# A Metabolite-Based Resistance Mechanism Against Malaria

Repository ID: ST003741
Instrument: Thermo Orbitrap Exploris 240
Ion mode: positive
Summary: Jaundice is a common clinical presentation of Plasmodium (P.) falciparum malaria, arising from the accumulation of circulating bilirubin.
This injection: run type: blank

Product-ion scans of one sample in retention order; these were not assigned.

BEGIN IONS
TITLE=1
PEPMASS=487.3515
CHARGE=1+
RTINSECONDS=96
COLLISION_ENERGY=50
54.8272 54
57.5533 44
98.4165 54
165.5681 49
346.3328 100
362.1364 50
END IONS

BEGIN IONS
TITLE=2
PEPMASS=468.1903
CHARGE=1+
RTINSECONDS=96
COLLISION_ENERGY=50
56.8543 100
206.3490 94
222.8991 87
274.1874 96
END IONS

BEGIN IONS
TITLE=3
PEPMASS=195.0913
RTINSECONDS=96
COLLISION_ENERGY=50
45.0334 100
76.7265 10
89.0597 42
195.0910 30
END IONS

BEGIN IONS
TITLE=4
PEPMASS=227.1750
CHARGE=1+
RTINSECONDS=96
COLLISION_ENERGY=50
58.9145 85
81.0898 86
82.9932 89
85.8787 93
86.9686 78
97.0787 88
99.0993 86
108.1264 85
110.1091 83
112.0744 88
112.0971 100
119.0920 79
153.0754 92
158.1769 86
162.8852 78
179.9026 77
217.1992 80
224.8654 84
END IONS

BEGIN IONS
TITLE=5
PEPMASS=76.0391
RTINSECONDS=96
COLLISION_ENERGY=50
51.3725 16
52.7087 21
76.0393 100
END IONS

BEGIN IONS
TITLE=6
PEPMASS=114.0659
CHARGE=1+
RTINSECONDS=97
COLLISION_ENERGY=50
44.0494 80
114.0664 100
END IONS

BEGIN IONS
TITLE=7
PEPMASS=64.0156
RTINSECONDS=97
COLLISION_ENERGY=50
59.0838 85
61.2744 100
END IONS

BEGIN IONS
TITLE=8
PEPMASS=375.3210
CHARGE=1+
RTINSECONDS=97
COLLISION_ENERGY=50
53.1802 90
54.7377 100
67.2449 89
79.9327 85
202.4353 87
223.4240 87
END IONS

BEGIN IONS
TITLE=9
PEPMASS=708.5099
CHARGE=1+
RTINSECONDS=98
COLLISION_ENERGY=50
327.0783 76
329.8584 26
348.9736 26
383.1398 60
439.2025 35
457.1903 24
495.2636 100
551.3292 77
607.3914 33
END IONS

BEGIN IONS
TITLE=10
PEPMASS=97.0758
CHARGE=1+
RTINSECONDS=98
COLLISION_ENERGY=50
92.3499 11
97.0759 100
END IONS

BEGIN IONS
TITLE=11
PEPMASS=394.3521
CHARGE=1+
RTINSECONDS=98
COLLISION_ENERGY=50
157.1552 61
165.9365 61
189.1841 84
323.2567 100
394.3464 92
END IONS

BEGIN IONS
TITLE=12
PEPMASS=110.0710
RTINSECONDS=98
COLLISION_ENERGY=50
42.0338 27
47.1203 17
49.1716 15
51.3152 15
82.2998 17
110.0716 100
END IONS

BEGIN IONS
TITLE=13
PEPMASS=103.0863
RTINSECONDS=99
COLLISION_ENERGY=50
40.0234 92
47.2020 100
73.6715 93
END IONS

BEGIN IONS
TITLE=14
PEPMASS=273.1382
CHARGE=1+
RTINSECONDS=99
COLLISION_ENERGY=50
59.8224 25
64.5974 26
66.5800 26
88.4538 28
144.7939 30
167.0737 65
180.0811 100
273.1366 54
END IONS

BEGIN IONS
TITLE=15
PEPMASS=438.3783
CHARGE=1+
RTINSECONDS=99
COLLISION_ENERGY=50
50.2980 64
60.0894 60
64.2924 67
68.6426 68
89.0601 100
91.5252 61
151.3158 65
189.8775 71
END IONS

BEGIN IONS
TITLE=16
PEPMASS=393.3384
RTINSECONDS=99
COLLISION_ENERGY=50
50.0877 13
53.7630 14
144.2233 14
251.1650 17
302.5012 13
322.2521 100
END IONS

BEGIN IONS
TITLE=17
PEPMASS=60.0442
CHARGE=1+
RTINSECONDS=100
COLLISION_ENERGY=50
42.0337 1
43.0178 31
60.0443 100
END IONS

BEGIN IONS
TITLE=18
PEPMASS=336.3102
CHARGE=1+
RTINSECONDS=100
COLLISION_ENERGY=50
92.7766 87
135.9624 100
142.9009 98
END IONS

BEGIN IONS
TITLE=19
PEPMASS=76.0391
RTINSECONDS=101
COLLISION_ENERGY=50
72.6945 26
76.0393 100
END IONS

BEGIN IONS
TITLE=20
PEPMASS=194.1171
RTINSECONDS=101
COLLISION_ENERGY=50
47.1176 15
54.8428 16
55.2599 14
58.0653 23
127.1972 16
135.0440 100
194.1179 52
END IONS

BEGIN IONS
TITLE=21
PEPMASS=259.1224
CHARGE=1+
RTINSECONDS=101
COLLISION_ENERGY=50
69.1908 27
117.5293 31
167.0727 100
END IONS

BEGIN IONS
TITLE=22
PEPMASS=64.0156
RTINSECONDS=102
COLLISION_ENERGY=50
57.6536 100
END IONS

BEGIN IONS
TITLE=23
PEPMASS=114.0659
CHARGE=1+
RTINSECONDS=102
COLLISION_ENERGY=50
44.0494 69
68.0493 22
114.0663 100
END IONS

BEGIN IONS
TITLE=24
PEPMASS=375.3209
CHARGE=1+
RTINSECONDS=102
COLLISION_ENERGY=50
92.0972 91
144.1664 100
272.3714 90
END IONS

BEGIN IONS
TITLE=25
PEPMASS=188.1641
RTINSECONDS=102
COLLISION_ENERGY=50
64.3199 58
188.1642 100
END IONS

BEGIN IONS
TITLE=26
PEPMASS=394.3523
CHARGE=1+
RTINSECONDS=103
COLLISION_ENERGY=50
53.0752 62
53.7137 64
64.1658 54
137.0803 59
222.4168 59
228.4189 74
323.2565 100
END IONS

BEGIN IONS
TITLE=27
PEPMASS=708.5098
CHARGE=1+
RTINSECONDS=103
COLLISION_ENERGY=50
327.0784 73
383.1396 74
435.3163 20
439.2051 67
456.6983 22
495.2672 100
551.3278 71
659.0503 22
END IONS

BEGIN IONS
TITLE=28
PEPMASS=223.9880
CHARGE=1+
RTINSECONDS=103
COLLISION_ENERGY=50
50.3563 82
52.3620 72
69.2851 86
81.8067 79
93.2982 80
94.9994 95
153.6484 77
159.9825 100
163.6034 84
219.5232 82
END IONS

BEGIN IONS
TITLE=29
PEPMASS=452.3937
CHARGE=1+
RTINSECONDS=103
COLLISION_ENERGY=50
70.4804 43
77.6307 43
89.0600 100
136.1874 47
137.2164 48
356.5199 47
396.5838 45
END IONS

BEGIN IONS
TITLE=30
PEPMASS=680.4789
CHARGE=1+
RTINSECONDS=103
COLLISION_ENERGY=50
94.9698 79
100.8640 72
126.3241 77
133.6974 100
146.7523 84
457.0166 95
END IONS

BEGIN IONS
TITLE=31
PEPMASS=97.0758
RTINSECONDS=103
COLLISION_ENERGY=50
66.2803 17
97.0761 100
END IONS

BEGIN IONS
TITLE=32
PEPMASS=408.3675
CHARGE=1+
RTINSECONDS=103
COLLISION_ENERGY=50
54.2522 85
58.1525 92
66.0679 100
70.7154 95
95.0519 100
132.9470 98
END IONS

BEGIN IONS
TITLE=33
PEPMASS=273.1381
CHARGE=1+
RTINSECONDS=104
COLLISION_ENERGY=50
167.0737 50
180.0806 100
197.8549 21
273.1365 53
END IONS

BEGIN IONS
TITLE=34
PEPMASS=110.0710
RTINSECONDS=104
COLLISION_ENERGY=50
42.0338 50
68.0493 29
69.0449 18
110.0709 100
END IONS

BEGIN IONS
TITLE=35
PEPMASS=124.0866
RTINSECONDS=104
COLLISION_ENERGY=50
42.0338 100
124.0868 88
END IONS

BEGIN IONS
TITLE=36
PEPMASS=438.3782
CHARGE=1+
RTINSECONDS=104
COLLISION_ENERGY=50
96.8112 96
106.6868 93
121.9507 100
144.5577 93
160.9946 98
END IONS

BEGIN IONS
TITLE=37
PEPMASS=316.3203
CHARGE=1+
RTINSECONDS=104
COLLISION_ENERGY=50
160.8063 44
249.7404 39
271.7019 35
316.3185 100
END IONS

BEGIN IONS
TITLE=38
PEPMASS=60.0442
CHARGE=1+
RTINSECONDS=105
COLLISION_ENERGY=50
42.0337 1
43.0178 30
60.0443 100
END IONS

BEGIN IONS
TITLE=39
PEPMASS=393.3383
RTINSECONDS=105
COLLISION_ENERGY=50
184.8687 14
250.1601 20
251.1682 16
322.2541 100
END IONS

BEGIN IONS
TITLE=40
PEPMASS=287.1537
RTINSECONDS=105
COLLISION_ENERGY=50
79.0543 23
91.1161 17
97.0047 24
177.0685 43
180.0806 100
END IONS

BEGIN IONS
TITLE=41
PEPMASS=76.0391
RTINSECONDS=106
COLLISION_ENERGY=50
45.0256 26
45.9223 27
76.0393 100
END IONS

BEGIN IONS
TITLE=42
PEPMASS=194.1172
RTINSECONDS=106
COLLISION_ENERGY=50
44.2129 14
58.0649 34
58.5556 15
63.3913 14
63.6495 14
64.6448 16
65.2112 14
135.0442 100
145.5570 17
194.1169 69
END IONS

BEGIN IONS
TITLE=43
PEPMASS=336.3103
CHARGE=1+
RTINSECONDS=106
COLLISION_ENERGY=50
51.9973 100
112.9163 82
125.8569 81
265.8566 96
END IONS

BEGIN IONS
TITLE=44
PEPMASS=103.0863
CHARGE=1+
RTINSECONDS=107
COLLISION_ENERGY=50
49.4020 100
66.3891 95
67.7219 87
76.1699 100
79.3043 89
END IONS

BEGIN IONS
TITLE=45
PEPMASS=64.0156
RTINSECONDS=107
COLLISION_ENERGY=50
41.0741 82
42.0913 74
46.3583 81
47.7820 85
48.6814 77
48.9609 72
49.9864 73
51.8145 83
53.6982 74
54.6892 80
55.3470 100
55.8687 84
56.0962 74
57.8620 75
60.7397 73
61.1338 78
61.9778 73
62.1869 81
END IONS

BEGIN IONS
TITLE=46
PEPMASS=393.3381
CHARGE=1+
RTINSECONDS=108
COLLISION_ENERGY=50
59.1540 59
314.1734 62
323.2554 100
END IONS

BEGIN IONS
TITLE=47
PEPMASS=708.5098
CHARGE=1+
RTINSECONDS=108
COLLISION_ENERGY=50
327.0788 56
383.1427 65
439.2012 73
495.2645 100
551.3317 53
607.3859 38
END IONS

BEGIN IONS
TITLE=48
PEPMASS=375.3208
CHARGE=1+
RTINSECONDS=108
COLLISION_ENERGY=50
58.3624 82
110.5907 100
187.5675 75
254.0925 76
265.8733 79
291.4046 85
344.5424 82
END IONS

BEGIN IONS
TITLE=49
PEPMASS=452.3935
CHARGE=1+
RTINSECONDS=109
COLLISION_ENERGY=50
52.4181 77
54.9906 76
63.7049 69
106.4699 70
154.2126 76
180.9223 83
182.3769 79
203.5149 78
228.4203 100
328.2424 78
END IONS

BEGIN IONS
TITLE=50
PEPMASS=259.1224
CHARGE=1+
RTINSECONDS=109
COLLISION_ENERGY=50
59.4621 40
96.5397 39
167.0729 100
169.9307 34
195.1422 42
END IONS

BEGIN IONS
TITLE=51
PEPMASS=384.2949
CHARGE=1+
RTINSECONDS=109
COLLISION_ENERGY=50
121.7908 75
127.3031 88
231.3947 75
254.5818 88
283.4854 77
317.6108 100
346.7532 87
END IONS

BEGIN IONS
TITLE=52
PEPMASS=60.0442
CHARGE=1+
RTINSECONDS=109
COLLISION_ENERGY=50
42.0337 1
43.0178 31
60.0443 100
END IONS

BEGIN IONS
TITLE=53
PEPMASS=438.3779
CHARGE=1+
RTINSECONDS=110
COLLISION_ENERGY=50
56.9814 64
60.2619 56
89.0600 100
90.5305 67
104.8242 55
111.5504 64
240.4026 66
300.5774 54
END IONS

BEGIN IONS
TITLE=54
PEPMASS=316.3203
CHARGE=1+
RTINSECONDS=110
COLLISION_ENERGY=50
53.9686 27
66.9819 34
93.9691 28
95.0066 27
267.8864 29
316.3209 100
END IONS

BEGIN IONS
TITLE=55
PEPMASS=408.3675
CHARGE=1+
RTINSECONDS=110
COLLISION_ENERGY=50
54.9737 88
59.9493 86
138.8854 86
143.9403 100
228.2372 87
288.1065 81
END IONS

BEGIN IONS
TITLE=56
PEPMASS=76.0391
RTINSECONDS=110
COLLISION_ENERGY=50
63.5813 27
76.0394 100
END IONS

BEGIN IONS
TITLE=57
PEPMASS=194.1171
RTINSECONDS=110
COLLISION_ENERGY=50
58.0651 35
107.0490 25
115.8467 18
135.0439 100
194.1176 58
END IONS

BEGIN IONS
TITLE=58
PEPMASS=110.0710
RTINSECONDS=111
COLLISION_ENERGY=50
70.6377 45
110.0707 100
END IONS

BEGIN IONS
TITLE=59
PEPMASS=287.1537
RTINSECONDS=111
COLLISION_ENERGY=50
53.0337 23
56.9375 21
59.8890 20
62.9470 24
81.0699 26
97.0052 36
98.9291 22
177.0682 100
180.0807 90
181.0882 40
242.0093 22
271.1216 25
END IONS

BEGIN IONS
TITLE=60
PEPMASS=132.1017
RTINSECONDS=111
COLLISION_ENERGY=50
86.0963 100
END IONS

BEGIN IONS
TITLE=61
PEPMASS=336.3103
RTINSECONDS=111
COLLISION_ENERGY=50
54.9031 97
65.7998 87
96.8423 83
108.7060 100
END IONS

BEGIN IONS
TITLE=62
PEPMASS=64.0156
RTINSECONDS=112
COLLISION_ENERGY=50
40.2293 90
48.5063 100
END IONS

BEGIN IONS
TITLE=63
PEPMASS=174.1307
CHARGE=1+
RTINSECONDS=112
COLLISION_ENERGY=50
98.0964 100
174.1312 90
END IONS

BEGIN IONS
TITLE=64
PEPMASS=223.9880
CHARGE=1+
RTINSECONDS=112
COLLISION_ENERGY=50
53.8426 100
68.8346 99
97.4928 93
159.0900 88
185.7190 100
217.0342 96
END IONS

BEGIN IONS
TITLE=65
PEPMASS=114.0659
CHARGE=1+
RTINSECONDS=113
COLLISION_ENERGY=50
44.0494 100
114.0661 92
END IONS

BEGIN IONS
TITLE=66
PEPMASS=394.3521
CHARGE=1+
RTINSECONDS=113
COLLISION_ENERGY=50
89.0598 35
322.2545 49
323.2567 100
END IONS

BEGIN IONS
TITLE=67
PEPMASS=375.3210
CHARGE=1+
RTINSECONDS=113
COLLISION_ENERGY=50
53.6458 100
88.9835 79
100.5270 84
END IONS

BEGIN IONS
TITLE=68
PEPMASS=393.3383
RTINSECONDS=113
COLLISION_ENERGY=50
50.3689 13
250.1589 14
251.1669 13
322.2534 100
END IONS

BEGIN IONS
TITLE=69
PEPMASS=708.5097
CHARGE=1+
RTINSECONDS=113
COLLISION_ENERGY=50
95.8759 21
204.9774 26
327.0780 64
383.1435 59
412.0471 25
439.2050 40
495.2647 100
551.3284 79
607.3834 25
END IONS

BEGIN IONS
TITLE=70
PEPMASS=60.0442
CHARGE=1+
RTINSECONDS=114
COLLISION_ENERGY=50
42.0337 1
43.0178 31
60.0443 100
END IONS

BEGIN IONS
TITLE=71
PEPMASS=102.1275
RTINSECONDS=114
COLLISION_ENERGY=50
79.7502 8
102.1277 100
END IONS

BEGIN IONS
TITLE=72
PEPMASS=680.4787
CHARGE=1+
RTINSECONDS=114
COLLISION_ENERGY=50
101.9311 99
170.5825 100
204.0350 97
228.8266 81
END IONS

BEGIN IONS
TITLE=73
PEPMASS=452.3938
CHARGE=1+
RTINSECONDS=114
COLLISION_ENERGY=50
97.8391 100
139.0412 80
375.2987 79
427.0620 83
END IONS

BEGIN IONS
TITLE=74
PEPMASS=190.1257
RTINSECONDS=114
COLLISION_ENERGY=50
64.3419 89
87.3991 96
105.7003 81
190.1261 100
END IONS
